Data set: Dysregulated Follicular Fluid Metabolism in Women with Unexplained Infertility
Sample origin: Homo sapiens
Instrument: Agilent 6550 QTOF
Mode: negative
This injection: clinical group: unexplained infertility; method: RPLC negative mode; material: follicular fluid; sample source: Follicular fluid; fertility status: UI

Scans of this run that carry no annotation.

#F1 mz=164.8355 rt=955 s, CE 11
++ [5–20 %]: 122.927, 144.989
+++ [20–50 %]: 119.007, 120.926, 121.009, 121.028, 128.984, 129.872
++++ [> 50 %]: 116.995, 164.834

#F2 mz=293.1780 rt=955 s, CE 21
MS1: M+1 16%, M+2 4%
++ [5–20 %]: 116.994, 171.007, 183.009, 212.993, 228.989, 266.981, 272.996, 275.009
+++ [20–50 %]: 254.986
++++ [> 50 %]: 293.178

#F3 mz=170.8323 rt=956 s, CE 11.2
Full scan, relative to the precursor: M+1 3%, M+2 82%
+++ [20–50 %]: 110.983, 131.079, 132.982, 154.859
++++ [> 50 %]: 104.995, 120.990, 142.991, 144.991, 152.994, 170.834

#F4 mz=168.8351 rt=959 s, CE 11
++ [5–20 %]: 102.999, 110.976, 125.021, 135.893, 168.836
+++ [20–50 %]: 119.011, 120.989, 133.898, 142.993
++++ [> 50 %]: 104.995

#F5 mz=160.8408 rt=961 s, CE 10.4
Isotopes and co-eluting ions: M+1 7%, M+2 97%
+ [≤ 5 %]: 118.051
++ [5–20 %]: 119.030, 142.993
+++ [20–50 %]: 118.029
++++ [> 50 %]: 160.842

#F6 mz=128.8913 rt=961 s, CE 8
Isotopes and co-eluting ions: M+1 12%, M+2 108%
++ [5–20 %]: 116.161
++++ [> 50 %]: 128.893

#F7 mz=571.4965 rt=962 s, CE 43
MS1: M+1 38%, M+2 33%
++++ [> 50 %]: 146.867, 150.862, 198.980, 266.968, 327.991, 339.203, 347.986, 364.984, 383.940, 446.976

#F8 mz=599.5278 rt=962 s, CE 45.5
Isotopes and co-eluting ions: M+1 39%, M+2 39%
++++ [> 50 %]: 146.867, 187.094, 221.119, 290.988, 334.991, 340.983, 361.008, 376.983, 396.994, 424.982

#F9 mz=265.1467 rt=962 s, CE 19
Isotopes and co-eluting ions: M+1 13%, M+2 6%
++ [5–20 %]: 107.036, 148.857, 154.993, 218.974, 244.984, 245.985
+++ [20–50 %]: 116.991, 178.993
++++ [> 50 %]: 216.989, 265.145

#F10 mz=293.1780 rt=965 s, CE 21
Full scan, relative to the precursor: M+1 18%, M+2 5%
++ [5–20 %]: 216.986, 228.986, 232.978, 266.983
+++ [20–50 %]: 178.992, 252.986, 254.984, 256.985, 276.989
++++ [> 50 %]: 293.179

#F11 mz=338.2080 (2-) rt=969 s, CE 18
+++ [20–50 %]: 278.990, 290.985, 298.991, 300.988, 319.000, 341.199
++++ [> 50 %]: 183.012, 318.981, 340.201, 340.986

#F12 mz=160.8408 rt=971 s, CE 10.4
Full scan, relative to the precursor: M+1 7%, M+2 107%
++ [5–20 %]: 140.996
+++ [20–50 %]: 129.899, 142.994
++++ [> 50 %]: 119.014, 160.839

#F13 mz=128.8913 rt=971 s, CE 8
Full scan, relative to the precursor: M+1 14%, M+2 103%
+ [≤ 5 %]: 104.326, 125.177
++++ [> 50 %]: 128.892

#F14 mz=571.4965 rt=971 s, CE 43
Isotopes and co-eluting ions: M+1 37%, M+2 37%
+++ [20–50 %]: 166.992, 217.993, 316.982, 366.974, 367.002, 368.983, 376.984, 378.984
++++ [> 50 %]: 146.866, 290.985

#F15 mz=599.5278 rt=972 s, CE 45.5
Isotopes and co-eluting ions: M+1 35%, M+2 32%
++++ [> 50 %]: 125.096, 221.116, 232.990, 256.768, 288.028, 304.988, 374.987, 376.985, 392.972, 437.006

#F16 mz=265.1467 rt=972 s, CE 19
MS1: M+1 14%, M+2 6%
++ [5–20 %]: 107.050, 121.029, 140.994, 178.987, 179.034, 246.998
+++ [20–50 %]: 148.862, 198.995, 216.990
++++ [> 50 %]: 265.146

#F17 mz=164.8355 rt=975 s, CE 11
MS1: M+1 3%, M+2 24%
++ [5–20 %]: 132.868, 145.007
+++ [20–50 %]: 120.937, 121.024, 124.013, 127.868, 147.002
++++ [> 50 %]: 114.974, 116.992, 164.834

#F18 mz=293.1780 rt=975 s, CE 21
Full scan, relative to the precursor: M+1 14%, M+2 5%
++ [5–20 %]: 116.995, 136.091, 192.990, 205.010, 228.991, 242.982, 244.986, 275.012
+++ [20–50 %]: 254.983
++++ [> 50 %]: 293.178

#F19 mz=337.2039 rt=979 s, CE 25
++ [5–20 %]: 184.017, 216.989, 266.987, 290.985, 318.983
+++ [20–50 %]: 254.985, 278.986, 316.981, 337.204
++++ [> 50 %]: 183.012

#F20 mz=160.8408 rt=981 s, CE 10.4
++ [5–20 %]: 119.029, 127.872, 148.997
+++ [20–50 %]: 116.991, 118.025, 150.032
++++ [> 50 %]: 160.841

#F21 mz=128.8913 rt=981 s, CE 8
++ [5–20 %]: 100.933
++++ [> 50 %]: 128.889

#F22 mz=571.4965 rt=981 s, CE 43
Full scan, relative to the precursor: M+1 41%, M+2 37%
++++ [> 50 %]: 131.034, 144.865, 166.829, 220.992, 331.990, 378.975, 385.982, 428.974, 434.985, 514.980

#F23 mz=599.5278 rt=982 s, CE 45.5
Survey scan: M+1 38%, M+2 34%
++++ [> 50 %]: 130.886, 216.942, 252.987, 266.983, 310.990, 342.983, 346.992, 359.979, 376.958, 406.990

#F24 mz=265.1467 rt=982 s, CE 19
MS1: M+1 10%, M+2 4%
++ [5–20 %]: 108.990, 116.995, 146.863, 178.989, 228.986, 244.977
+++ [20–50 %]: 121.030, 148.861
++++ [> 50 %]: 216.989, 265.145

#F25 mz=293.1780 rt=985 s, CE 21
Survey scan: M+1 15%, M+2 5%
++ [5–20 %]: 183.010, 206.987, 207.006, 214.990, 226.990, 242.985, 266.987
+++ [20–50 %]: 178.990, 228.985
++++ [> 50 %]: 293.178

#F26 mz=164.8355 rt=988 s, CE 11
+ [≤ 5 %]: 137.039, 144.995
++ [5–20 %]: 116.978, 120.917, 121.876, 121.942, 148.975
+++ [20–50 %]: 132.986
++++ [> 50 %]: 116.995, 164.837

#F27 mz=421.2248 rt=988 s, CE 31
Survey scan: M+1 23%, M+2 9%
+++ [20–50 %]: 228.970, 276.989, 312.988, 325.184, 400.979, 404.981
++++ [> 50 %]: 266.986, 278.984, 298.993, 316.981

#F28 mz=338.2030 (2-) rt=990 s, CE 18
++ [5–20 %]: 216.987, 300.990
+++ [20–50 %]: 236.993, 278.985, 298.994, 318.986, 340.986, 341.194
++++ [> 50 %]: 183.011, 340.200

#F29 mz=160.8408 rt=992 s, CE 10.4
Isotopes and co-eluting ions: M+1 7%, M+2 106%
+ [≤ 5 %]: 116.998
++ [5–20 %]: 118.029
+++ [20–50 %]: 119.010
++++ [> 50 %]: 160.841

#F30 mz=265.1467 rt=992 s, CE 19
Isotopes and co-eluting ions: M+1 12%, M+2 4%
++ [5–20 %]: 111.006, 132.990, 147.006, 152.881, 170.997, 178.992, 187.076, 216.989, 228.990
++++ [> 50 %]: 265.147

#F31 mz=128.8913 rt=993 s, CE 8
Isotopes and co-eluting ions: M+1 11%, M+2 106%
++ [5–20 %]: 111.013
++++ [> 50 %]: 128.891

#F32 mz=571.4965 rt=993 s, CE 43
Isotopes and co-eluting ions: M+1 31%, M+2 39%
++++ [> 50 %]: 146.866, 277.980, 341.000, 359.982, 376.981, 378.981, 395.980, 397.978, 408.988, 534.935

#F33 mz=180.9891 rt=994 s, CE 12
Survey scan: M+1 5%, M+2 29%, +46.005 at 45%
++ [5–20 %]: 104.985, 108.990, 116.972, 136.935, 140.996, 142.989
+++ [20–50 %]: 104.996, 135.000, 180.989
++++ [> 50 %]: 116.992

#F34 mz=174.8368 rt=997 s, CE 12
++ [5–20 %]: 116.915, 131.964, 139.870, 154.993, 156.959
+++ [20–50 %]: 109.006, 130.966, 133.028, 161.013
++++ [> 50 %]: 174.837

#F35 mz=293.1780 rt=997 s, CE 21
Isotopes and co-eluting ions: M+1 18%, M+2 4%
++ [5–20 %]: 190.991, 254.968, 255.006, 276.988
+++ [20–50 %]: 183.006, 193.157, 228.984, 242.983, 254.986
++++ [> 50 %]: 293.174

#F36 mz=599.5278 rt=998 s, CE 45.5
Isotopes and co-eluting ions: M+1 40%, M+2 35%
+++ [20–50 %]: 118.992, 125.096, 256.768, 331.040, 394.983, 396.988
++++ [> 50 %]: 144.866, 146.866, 254.769, 376.980

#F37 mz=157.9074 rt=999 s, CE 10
++ [5–20 %]: 111.914, 114.891, 142.893
+++ [20–50 %]: 114.903, 116.927, 127.870, 130.894, 139.000, 140.993
++++ [> 50 %]: 141.865

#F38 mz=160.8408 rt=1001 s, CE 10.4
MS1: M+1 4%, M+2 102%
++ [5–20 %]: 100.920, 116.925
++++ [> 50 %]: 160.842

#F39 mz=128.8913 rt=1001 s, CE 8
++ [5–20 %]: 103.001
++++ [> 50 %]: 128.891

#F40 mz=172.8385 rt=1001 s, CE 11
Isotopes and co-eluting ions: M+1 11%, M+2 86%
++ [5–20 %]: 111.081, 127.019, 128.878, 132.993, 137.873, 141.863, 154.981
+++ [20–50 %]: 135.002, 138.918
++++ [> 50 %]: 172.838

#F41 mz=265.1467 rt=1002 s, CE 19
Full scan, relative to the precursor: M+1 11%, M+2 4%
++ [5–20 %]: 146.863, 147.009, 148.863, 178.990, 185.845, 187.871, 218.985
+++ [20–50 %]: 185.874, 216.990
++++ [> 50 %]: 265.147

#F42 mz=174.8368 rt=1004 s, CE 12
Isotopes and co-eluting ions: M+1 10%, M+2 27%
++ [5–20 %]: 154.978
+++ [20–50 %]: 128.996, 141.842, 149.993
++++ [> 50 %]: 141.863, 174.834

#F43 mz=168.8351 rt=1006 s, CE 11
++ [5–20 %]: 113.021
+++ [20–50 %]: 101.039, 142.989, 168.836
++++ [> 50 %]: 104.995

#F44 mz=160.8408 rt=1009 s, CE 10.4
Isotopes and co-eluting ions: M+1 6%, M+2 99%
++ [5–20 %]: 118.029, 127.872
++++ [> 50 %]: 160.841

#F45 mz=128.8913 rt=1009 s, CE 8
+ [≤ 5 %]: 121.159
+++ [20–50 %]: 111.943
++++ [> 50 %]: 128.891

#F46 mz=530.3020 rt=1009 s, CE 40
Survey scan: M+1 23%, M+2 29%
+ [≤ 5 %]: 144.869, 168.043, 225.069, 253.214, 302.986, 326.984
++ [5–20 %]: 152.995, 224.068
+++ [20–50 %]: 256.235
++++ [> 50 %]: 255.232

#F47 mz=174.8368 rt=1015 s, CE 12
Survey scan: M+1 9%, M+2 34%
+ [≤ 5 %]: 156.987
++ [5–20 %]: 105.031, 125.154, 128.994, 138.919, 140.944
+++ [20–50 %]: 116.994
++++ [> 50 %]: 141.865, 154.990, 174.836

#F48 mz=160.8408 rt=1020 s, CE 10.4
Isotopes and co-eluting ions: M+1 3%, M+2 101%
++++ [> 50 %]: 160.842

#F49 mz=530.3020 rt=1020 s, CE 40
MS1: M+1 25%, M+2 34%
+ [≤ 5 %]: 224.027, 242.079
++ [5–20 %]: 152.994, 168.040, 224.069
+++ [20–50 %]: 256.235
++++ [> 50 %]: 255.231

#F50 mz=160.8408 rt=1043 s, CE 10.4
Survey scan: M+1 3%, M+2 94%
+ [≤ 5 %]: 120.913
++++ [> 50 %]: 160.840

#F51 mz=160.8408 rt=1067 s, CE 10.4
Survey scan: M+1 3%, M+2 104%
+ [≤ 5 %]: 118.040
++ [5–20 %]: 118.915, 140.940, 158.012
++++ [> 50 %]: 160.840

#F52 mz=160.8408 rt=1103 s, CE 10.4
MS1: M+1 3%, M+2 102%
++ [5–20 %]: 116.893, 141.940
++++ [> 50 %]: 160.841

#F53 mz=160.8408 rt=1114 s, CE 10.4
++ [5–20 %]: 119.009
++++ [> 50 %]: 160.841

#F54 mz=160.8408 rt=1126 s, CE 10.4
+ [≤ 5 %]: 132.902
+++ [20–50 %]: 136.039
++++ [> 50 %]: 160.840

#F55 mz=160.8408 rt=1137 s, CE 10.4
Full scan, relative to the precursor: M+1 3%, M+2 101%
++ [5–20 %]: 116.915, 118.923, 118.991, 143.853
++++ [> 50 %]: 160.841

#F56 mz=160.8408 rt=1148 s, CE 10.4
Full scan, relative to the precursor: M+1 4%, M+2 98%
++ [5–20 %]: 116.927, 143.865
+++ [20–50 %]: 117.030
++++ [> 50 %]: 160.840

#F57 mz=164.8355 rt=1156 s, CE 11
++ [5–20 %]: 116.968, 120.916, 121.940, 139.003
++++ [> 50 %]: 164.834

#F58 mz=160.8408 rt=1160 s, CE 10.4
++ [5–20 %]: 120.933, 134.912, 140.977
+++ [20–50 %]: 118.018
++++ [> 50 %]: 160.840

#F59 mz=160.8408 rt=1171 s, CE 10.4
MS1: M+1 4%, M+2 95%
++ [5–20 %]: 116.903, 118.025
++++ [> 50 %]: 160.843

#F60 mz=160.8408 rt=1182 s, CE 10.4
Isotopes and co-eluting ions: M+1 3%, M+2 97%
++ [5–20 %]: 111.009
+++ [20–50 %]: 116.908, 134.044
++++ [> 50 %]: 160.842

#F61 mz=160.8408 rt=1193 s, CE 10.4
+++ [20–50 %]: 114.906, 118.029, 127.863
++++ [> 50 %]: 160.842

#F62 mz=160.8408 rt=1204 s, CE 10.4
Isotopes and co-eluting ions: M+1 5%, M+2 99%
++++ [> 50 %]: 160.840

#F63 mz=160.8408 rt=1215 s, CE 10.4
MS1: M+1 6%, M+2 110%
++ [5–20 %]: 118.029
++++ [> 50 %]: 160.837

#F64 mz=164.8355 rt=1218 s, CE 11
+++ [20–50 %]: 132.845
++++ [> 50 %]: 108.016, 114.999, 119.014, 120.929, 124.878, 164.838

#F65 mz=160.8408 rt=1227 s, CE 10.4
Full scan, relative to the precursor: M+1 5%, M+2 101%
++ [5–20 %]: 116.900
++++ [> 50 %]: 160.840

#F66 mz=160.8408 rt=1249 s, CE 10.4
++ [5–20 %]: 134.062
++++ [> 50 %]: 160.842

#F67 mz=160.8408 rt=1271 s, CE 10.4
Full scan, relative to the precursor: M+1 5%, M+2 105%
++ [5–20 %]: 118.014
++++ [> 50 %]: 160.840

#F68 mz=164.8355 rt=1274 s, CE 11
++++ [> 50 %]: 116.980, 121.861, 122.003

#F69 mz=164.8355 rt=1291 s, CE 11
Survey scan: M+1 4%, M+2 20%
+ [≤ 5 %]: 113.145
++ [5–20 %]: 120.914, 120.979, 122.929
++++ [> 50 %]: 164.834

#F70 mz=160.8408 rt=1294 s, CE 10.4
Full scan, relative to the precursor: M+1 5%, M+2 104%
++ [5–20 %]: 117.013, 118.923
++++ [> 50 %]: 160.838

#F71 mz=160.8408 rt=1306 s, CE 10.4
+++ [20–50 %]: 120.907
++++ [> 50 %]: 118.021, 119.007

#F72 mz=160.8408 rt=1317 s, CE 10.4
++ [5–20 %]: 116.006, 142.960
++++ [> 50 %]: 160.841

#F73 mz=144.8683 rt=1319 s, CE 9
++++ [> 50 %]: 102.034, 118.980

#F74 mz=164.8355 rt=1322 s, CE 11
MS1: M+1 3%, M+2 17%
++ [5–20 %]: 116.993, 120.929, 124.010, 136.877, 136.997
+++ [20–50 %]: 129.868, 138.998
++++ [> 50 %]: 164.834

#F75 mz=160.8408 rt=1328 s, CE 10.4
++ [5–20 %]: 118.991, 119.052
+++ [20–50 %]: 122.982
++++ [> 50 %]: 160.839

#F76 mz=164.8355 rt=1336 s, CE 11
+ [≤ 5 %]: 120.929, 125.989
++ [5–20 %]: 116.992, 123.013, 125.024, 132.866, 150.945
+++ [20–50 %]: 121.009
++++ [> 50 %]: 164.835

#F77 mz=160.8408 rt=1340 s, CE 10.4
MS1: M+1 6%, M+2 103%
+ [≤ 5 %]: 143.218
++ [5–20 %]: 116.923, 150.018
++++ [> 50 %]: 160.838

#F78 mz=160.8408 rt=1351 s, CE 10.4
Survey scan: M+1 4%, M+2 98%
+ [≤ 5 %]: 118.931
+++ [20–50 %]: 118.029, 125.866
++++ [> 50 %]: 118.901, 160.838

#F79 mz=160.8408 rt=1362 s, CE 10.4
+ [≤ 5 %]: 116.909
++ [5–20 %]: 119.007, 136.899
+++ [20–50 %]: 116.888, 118.017
++++ [> 50 %]: 160.842

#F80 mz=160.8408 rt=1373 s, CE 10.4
++ [5–20 %]: 121.051
+++ [20–50 %]: 118.031
++++ [> 50 %]: 160.840
